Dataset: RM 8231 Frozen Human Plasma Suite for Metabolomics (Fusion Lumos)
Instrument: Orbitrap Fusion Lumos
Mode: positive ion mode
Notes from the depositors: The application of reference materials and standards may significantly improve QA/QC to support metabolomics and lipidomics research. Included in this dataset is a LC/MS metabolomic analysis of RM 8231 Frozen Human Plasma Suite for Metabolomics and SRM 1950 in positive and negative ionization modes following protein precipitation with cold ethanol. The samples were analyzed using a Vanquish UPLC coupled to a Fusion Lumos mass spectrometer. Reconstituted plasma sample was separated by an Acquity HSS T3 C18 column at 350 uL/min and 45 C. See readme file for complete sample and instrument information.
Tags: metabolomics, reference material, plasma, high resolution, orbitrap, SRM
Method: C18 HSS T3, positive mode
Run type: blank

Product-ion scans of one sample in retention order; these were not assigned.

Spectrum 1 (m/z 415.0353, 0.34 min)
[415.0354,2288]
[362.9863,224]
[344.9751,9663]
[344.9267,300]
[331.2140,1324]
[326.9655,950]
[313.2038,2360]
[295.1939,637]
[91.0565,10000]
[75.0255,218]
[73.0461,7329]
[61.0100,305]

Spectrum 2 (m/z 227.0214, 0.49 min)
[227.0202,10000]
[211.0093,2056]
[210.9893,2847]
[209.0103,1754]
[208.9546,846]
[180.9600,876]
[166.9449,1639]
[84.9591,1599]
[81.0693,1777]
[79.0535,1396]
[69.0694,1103]
[57.0695,1906]
[56.9644,1177]
[55.0536,2844]

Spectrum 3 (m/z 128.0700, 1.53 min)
[128.0700,4822]
[110.0591,1371]
[110.0310,244]
[102.0454,486]
[100.0748,6855]
[86.0593,506]
[86.0052,262]
[84.0801,517]
[84.0436,212]
[83.0722,410]
[83.0485,260]
[82.0644,10000]
[82.0360,333]
[80.0488,928]
[78.0457,210]
[72.0803,203]
[72.0439,243]
[71.0485,508]
[70.0645,8232]
[68.0488,455]
[67.0410,1362]
[65.0380,588]
[58.0647,461]
[58.0283,271]
[57.0443,1284]
[57.0331,221]
[56.0490,541]
[56.0209,263]
[55.0538,3054]
[55.0174,443]
[54.0415,323]
[54.0334,704]
[53.0381,842]

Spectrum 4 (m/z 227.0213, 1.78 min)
[227.0202,10000]
[211.0090,1765]
[210.9893,2298]
[209.0101,1572]
[184.9564,681]
[166.9442,1424]
[155.0855,622]
[99.0433,757]
[95.0848,1240]
[93.0691,717]
[84.9589,1172]
[83.0848,1479]
[71.0848,635]
[69.0693,1077]
[67.0538,973]
[57.0696,1161]
[56.9645,1638]
[55.0537,2325]

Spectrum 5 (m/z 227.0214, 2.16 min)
[227.0201,10000]
[211.0087,1369]
[210.9891,1496]
[209.0111,1771]
[194.9399,1145]
[192.9801,1023]
[172.8267,788]
[166.9444,1274]
[109.1002,920]
[107.0851,912]
[95.0849,1242]
[84.9590,1527]
[83.0849,1075]
[81.0691,1597]
[79.0537,1230]
[69.0694,2421]
[67.0537,1008]
[57.0695,2211]
[56.9642,1720]
[55.0537,2670]

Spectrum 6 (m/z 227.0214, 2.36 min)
[227.0202,10000]
[212.9503,888]
[211.0078,1033]
[209.0103,977]
[184.9550,1574]
[166.9446,758]
[143.0840,826]
[133.0286,748]
[129.0697,1081]
[107.0845,1290]
[97.0638,645]
[95.0846,1174]
[93.0693,910]
[83.0851,956]
[81.0692,1419]
[71.0853,749]
[69.0692,1972]
[67.0537,1146]
[57.0695,1526]
[56.9642,1068]
[55.0536,2412]

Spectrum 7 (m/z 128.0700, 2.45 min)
[128.0701,4854]
[110.0592,1257]
[102.0457,533]
[100.0750,6689]
[86.0595,477]
[86.0054,301]
[84.0803,345]
[84.0435,258]
[83.0722,527]
[83.0484,248]
[82.0645,10000]
[82.0362,288]
[80.0488,991]
[71.0486,424]
[70.0646,8130]
[68.0488,403]
[67.0411,1510]
[65.0380,536]
[58.0647,451]
[58.0284,201]
[57.0443,1093]
[57.0332,235]
[56.0491,547]
[56.0207,233]
[55.0538,3113]
[55.0174,623]
[54.0415,302]
[54.0334,833]
[53.0382,767]

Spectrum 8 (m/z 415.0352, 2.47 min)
[415.0349,2029]
[399.0048,245]
[345.0243,289]
[344.9751,10000]
[344.9260,268]
[331.2148,1051]
[326.9653,688]
[313.2037,2235]
[295.1939,448]
[91.0565,9458]
[73.0461,6890]
[62.9894,223]
[61.0100,318]

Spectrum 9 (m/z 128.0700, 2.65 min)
[128.0701,4485]
[110.0593,1317]
[110.0311,264]
[102.0458,345]
[100.0749,6631]
[86.0594,530]
[84.0801,400]
[83.0723,354]
[83.0488,242]
[82.0645,10000]
[82.0361,222]
[81.0569,200]
[80.0488,1040]
[78.0457,315]
[72.0440,263]
[71.0485,329]
[70.0646,8120]
[68.0489,629]
[67.0411,1443]
[65.0381,633]
[58.0647,470]
[57.0443,1434]
[57.0331,314]
[56.9645,201]
[56.0491,454]
[56.0209,251]
[55.0538,2922]
[55.0175,589]
[54.0416,369]
[54.0334,814]
[53.0382,730]

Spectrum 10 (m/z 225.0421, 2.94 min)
[211.0078,8696]
[210.9895,9624]
[209.0106,8076]
[184.9563,4023]
[166.9449,7896]
[143.0840,4062]
[118.8651,3186]
[107.0845,5371]
[84.9590,3987]
[81.0695,4565]
[79.0537,4219]
[69.0693,9771]
[57.0694,7192]
[56.9645,3792]
[55.0538,10000]

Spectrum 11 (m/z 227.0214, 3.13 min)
[227.0202,10000]
[221.9507,1007]
[212.9496,1646]
[211.0103,1450]
[210.9894,2952]
[209.1007,1054]
[194.9399,2104]
[192.9803,1462]
[184.9560,1814]
[166.9449,2992]
[107.0848,1065]
[85.1000,1048]
[84.9592,1312]
[83.0849,1428]
[81.0691,1993]
[79.0538,1607]
[69.0693,1380]
[67.0536,2359]
[63.0909,1202]
[57.0696,1985]
[56.9644,1922]
[55.0537,3468]

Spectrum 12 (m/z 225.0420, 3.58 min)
[211.0083,7656]
[210.9894,9194]
[209.0106,6870]
[193.1499,3118]
[184.9564,3198]
[171.1157,3218]
[166.9449,7666]
[129.0668,2847]
[95.0848,4546]
[84.9589,6958]
[83.0847,5630]
[81.0689,3237]
[79.0535,4292]
[71.0487,3225]
[69.0693,9414]
[67.0537,4592]
[57.0695,7173]
[55.0537,10000]

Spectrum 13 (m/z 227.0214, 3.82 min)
[227.0199,10000]
[212.9485,1887]
[211.0092,2885]
[210.9889,3243]
[209.0110,3582]
[194.9406,1781]
[184.9554,2655]
[166.9452,3851]
[144.0557,1376]
[116.0942,1443]
[95.0847,2083]
[84.9592,2721]
[83.0851,1511]
[81.0691,2803]
[71.0853,1253]
[69.0692,2568]
[65.0659,1438]
[57.0694,3897]
[56.9643,3327]
[55.0537,3965]

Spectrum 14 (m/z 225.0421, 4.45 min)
[210.9896,6875]
[194.9399,8179]
[184.9552,6592]
[180.9595,6069]
[166.9439,7441]
[97.1004,4844]
[93.0692,3960]
[84.9590,10000]
[83.0842,4497]
[81.0694,5088]
[79.0539,4170]
[69.0694,8296]
[67.0539,4504]
[57.0695,4219]
[56.9643,4849]
[56.0836,3743]
[55.0537,7471]

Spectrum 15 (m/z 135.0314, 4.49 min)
[120.9800,209]
[107.0000,217]
[102.9695,1246]
[88.9896,228]
[84.9590,10000]
[79.0536,274]
[56.9644,3591]

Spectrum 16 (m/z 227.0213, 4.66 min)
[227.0207,10000]
[211.0086,3298]
[209.1259,1981]
[209.0100,3851]
[184.9559,2763]
[166.9449,5567]
[129.0688,2724]
[125.0966,2036]
[95.0851,2290]
[93.0695,2362]
[88.0844,1852]
[84.9591,3594]
[81.0691,2926]
[72.0150,1890]
[69.0694,2407]
[67.0537,2808]
[57.0693,3612]
[57.0329,2225]
[56.9643,2775]
[55.0538,3579]

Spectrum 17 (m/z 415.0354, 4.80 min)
[415.0349,2097]
[345.0245,301]
[344.9751,10000]
[331.2138,881]
[326.9660,682]
[313.2032,1575]
[295.1947,404]
[167.0541,300]
[91.0565,9985]
[75.0251,242]
[73.0461,7007]
[61.0101,352]

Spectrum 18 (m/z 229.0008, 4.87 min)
[229.0005,10000]
[219.0159,409]
[210.9905,414]
[201.0057,696]
[183.1006,427]
[182.9946,417]
[173.0113,473]
[170.9954,716]
[155.0014,618]
[145.1001,626]
[133.1001,556]
[131.0851,490]
[121.1011,396]
[120.1073,366]
[109.1006,662]
[105.0692,519]
[95.0850,616]
[84.9591,1157]
[81.0694,569]
[69.0696,372]
[67.0538,639]
[57.0695,859]
[56.9644,1396]
[55.0539,479]
[51.9540,381]

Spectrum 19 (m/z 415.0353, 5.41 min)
[415.0349,2258]
[345.0238,282]
[344.9750,10000]
[331.2136,1173]
[326.9638,529]
[313.2037,2639]
[295.1927,307]
[117.0880,207]
[91.0565,9150]
[84.0471,225]
[80.9470,258]
[75.0256,279]
[73.0461,6836]
[61.0100,374]

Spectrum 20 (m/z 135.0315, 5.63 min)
[120.9800,202]
[107.0000,388]
[102.9695,1232]
[88.9897,341]
[84.9590,10000]
[79.0536,309]
[70.9795,326]
[56.9644,3997]

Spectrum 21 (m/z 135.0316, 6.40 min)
[120.9800,310]
[107.0002,527]
[102.9695,1383]
[95.0485,235]
[88.9898,403]
[84.9590,10000]
[79.0536,280]
[70.9797,461]
[56.9644,4565]

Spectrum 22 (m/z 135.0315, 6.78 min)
[107.0000,495]
[102.9695,1177]
[95.0484,289]
[93.0692,228]
[91.0535,227]
[88.9897,548]
[84.9590,10000]
[79.0536,504]
[70.9796,668]
[56.9644,4714]

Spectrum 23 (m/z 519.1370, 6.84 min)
[415.0351,717]
[359.0278,944]
[344.9750,2324]
[299.0602,10000]
[283.0288,809]
[281.0502,1024]
[266.9975,251]
[243.2033,248]
[239.0937,1127]
[225.0410,608]
[223.0620,670]
[181.0709,226]
[167.0542,3987]
[149.0438,1989]
[91.0565,2062]
[73.0461,1775]

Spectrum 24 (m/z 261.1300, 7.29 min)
[261.1298,10000]
[229.0003,836]
[219.0168,868]
[201.0061,573]
[189.0058,641]
[149.0342,601]
[149.0221,1498]
[135.1157,580]
[134.8935,522]
[105.0691,466]
[95.0848,571]
[93.0690,646]
[91.0535,461]
[84.9589,1671]
[81.0690,1260]
[69.0692,498]
[67.0536,582]
[56.9646,615]

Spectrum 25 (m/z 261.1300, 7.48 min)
[261.1297,10000]
[255.2765,602]
[229.0001,974]
[219.0161,1087]
[201.0051,790]
[197.2012,425]
[149.0225,1246]
[136.9908,526]
[131.0844,623]
[123.1162,444]
[95.0851,813]
[93.0694,796]
[84.9589,1426]
[81.0692,905]
[67.0536,635]
[56.9645,1085]

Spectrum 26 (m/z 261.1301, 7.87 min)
[261.1295,10000]
[243.2099,577]
[229.0021,989]
[219.0171,784]
[170.9960,605]
[159.1151,536]
[155.0008,659]
[149.0222,1564]
[117.0688,479]
[95.0848,935]
[93.0691,566]
[84.9590,1421]
[81.0695,676]
[67.0538,432]
[56.9644,975]
[55.0540,439]

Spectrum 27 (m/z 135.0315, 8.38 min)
[107.0001,693]
[102.9695,1180]
[95.0485,265]
[93.0691,246]
[91.0536,213]
[88.9898,853]
[84.9590,10000]
[79.0536,470]
[70.9797,1224]
[56.9644,4460]

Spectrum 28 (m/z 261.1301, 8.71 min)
[261.1295,10000]
[243.2119,901]
[219.0172,802]
[189.0088,634]
[149.0220,1909]
[145.1011,611]
[135.1154,573]
[131.0850,530]
[102.9698,580]
[95.0849,925]
[93.0688,595]
[91.0538,628]
[84.9590,1875]
[81.0692,839]
[79.0535,608]
[71.9078,547]
[56.9643,1483]

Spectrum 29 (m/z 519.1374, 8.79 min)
[415.0343,1032]
[359.0271,723]
[344.9749,2036]
[299.0604,10000]
[283.0295,859]
[281.0505,1216]
[262.2523,332]
[239.0937,1162]
[225.0416,632]
[223.0619,302]
[221.0836,265]
[167.0543,4219]
[149.0438,2119]
[107.9659,298]
[91.0565,2590]
[73.0461,2169]

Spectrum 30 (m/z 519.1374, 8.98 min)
[415.0358,956]
[359.0273,878]
[344.9758,2097]
[299.0606,10000]
[283.0290,901]
[281.0508,1241]
[239.0937,779]
[225.0416,551]
[223.0631,407]
[221.0825,208]
[167.0544,4299]
[149.0439,2166]
[91.0565,2067]
[73.0461,1898]

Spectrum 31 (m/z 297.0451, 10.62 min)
[297.0450,9438]
[285.0449,3503]
[285.0113,394]
[283.0293,10000]
[269.0144,592]
[267.0325,395]
[266.9984,1403]
[265.0198,331]
[237.0277,862]
[225.0424,294]
[164.0231,278]
[97.1004,347]
[95.0848,574]
[92.9135,257]
[91.0570,330]
[84.9589,1141]
[81.0694,498]
[73.0462,460]
[71.0854,275]
[69.0693,366]
[67.0538,260]
[57.0695,471]
[55.0537,297]

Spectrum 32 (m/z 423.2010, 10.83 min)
[406.1931,10000]
[385.3976,2725]
[181.1565,2426]
[107.9661,9653]

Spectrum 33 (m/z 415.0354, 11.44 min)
[415.0354,2279]
[399.0040,206]
[344.9750,10000]
[331.2136,978]
[326.9653,768]
[313.2039,2000]
[295.1942,540]
[107.9659,615]
[105.0718,244]
[91.0565,8931]
[80.9470,230]
[75.0255,305]
[73.0461,6475]
[61.0097,275]

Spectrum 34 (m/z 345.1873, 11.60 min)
[304.1438,10000]
[262.6106,2394]
[204.9503,2345]
[99.5177,2322]
[95.6492,2349]
[84.9595,2335]
[83.3812,2228]
[81.4916,2242]
[79.6996,2632]
[59.7663,2322]

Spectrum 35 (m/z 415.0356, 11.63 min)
[415.0360,2305]
[369.2299,231]
[345.0240,281]
[344.9751,10000]
[331.2144,1235]
[326.9656,772]
[313.2037,2563]
[295.1941,527]
[107.9657,472]
[105.0720,282]
[91.0565,8896]
[80.9470,410]
[73.0461,7100]
[61.0100,289]

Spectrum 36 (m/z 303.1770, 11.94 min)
[303.1768,10000]
[299.0210,549]
[243.2104,503]
[147.1153,661]
[131.0851,575]
[129.0686,513]
[123.0793,606]
[119.0846,780]
[117.0693,636]
[109.1008,648]
[107.0850,684]
[105.0689,1234]
[95.0851,1113]
[93.0694,645]
[91.0536,1256]
[84.9591,1115]
[83.0855,539]
[82.9559,492]
[81.0695,1053]
[71.0847,570]
[69.0694,900]
[67.0537,777]
[57.0694,808]
[55.0540,644]

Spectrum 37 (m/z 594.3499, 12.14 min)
[489.6943,206]
[356.0687,287]
[285.0107,311]
[255.8639,202]
[239.0923,256]
[235.0987,704]
[191.0722,2314]
[189.0929,1024]
[165.0571,499]
[164.9192,244]
[147.0669,224]
[147.0462,10000]
[145.0670,2542]
[133.0843,211]
[121.0306,432]
[117.0899,232]
[109.0306,219]
[107.9661,546]
[95.0151,3914]
[91.0565,619]
[89.0591,470]
[80.9477,224]
[77.0047,3420]
[73.0641,355]
[73.0461,444]

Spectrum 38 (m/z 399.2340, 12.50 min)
[399.2334,10000]
[376.2801,666]
[365.9095,548]
[237.1066,589]
[198.9668,1326]
[195.0980,676]
[184.0728,851]
[161.0282,869]
[137.0574,768]
[123.0796,854]
[123.0408,1573]
[121.0998,751]
[109.1008,1075]
[107.0848,984]
[105.0686,583]
[104.1062,647]
[97.1005,652]
[95.0849,1255]
[93.0691,753]
[86.0959,895]
[83.0850,870]
[81.0694,1516]
[76.1097,645]
[71.0849,708]
[69.0695,813]
[67.0537,1183]
[57.0694,1606]
[55.0538,1024]

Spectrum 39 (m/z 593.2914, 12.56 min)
[593.2933,10000]
[535.2862,1349]
[479.2220,586]
[384.2722,443]
[355.0706,748]
[301.1243,607]
[287.1443,493]
[285.0073,376]
[271.1496,560]
[262.2516,399]
[243.9294,384]
[243.1197,410]
[229.0676,543]
[213.0731,750]
[200.0638,418]
[198.9677,424]
[185.0426,345]
[184.0721,1115]
[170.0539,424]
[155.0664,348]
[126.0278,553]
[111.0413,480]
[91.0570,790]
[86.0962,488]
[81.0693,553]
[73.0463,757]
[69.0694,638]
[57.0695,684]

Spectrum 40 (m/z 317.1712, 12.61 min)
[317.1722,10000]
[196.9034,532]
[173.1316,701]
[163.1113,779]
[131.0843,614]
[123.0796,525]
[121.1001,595]
[121.0645,916]
[119.0848,622]
[109.0999,482]
[95.0847,819]
[93.0697,862]
[84.9591,1183]
[81.0695,686]
[69.0693,859]
[57.0695,861]
[56.9644,1248]
[55.0538,731]
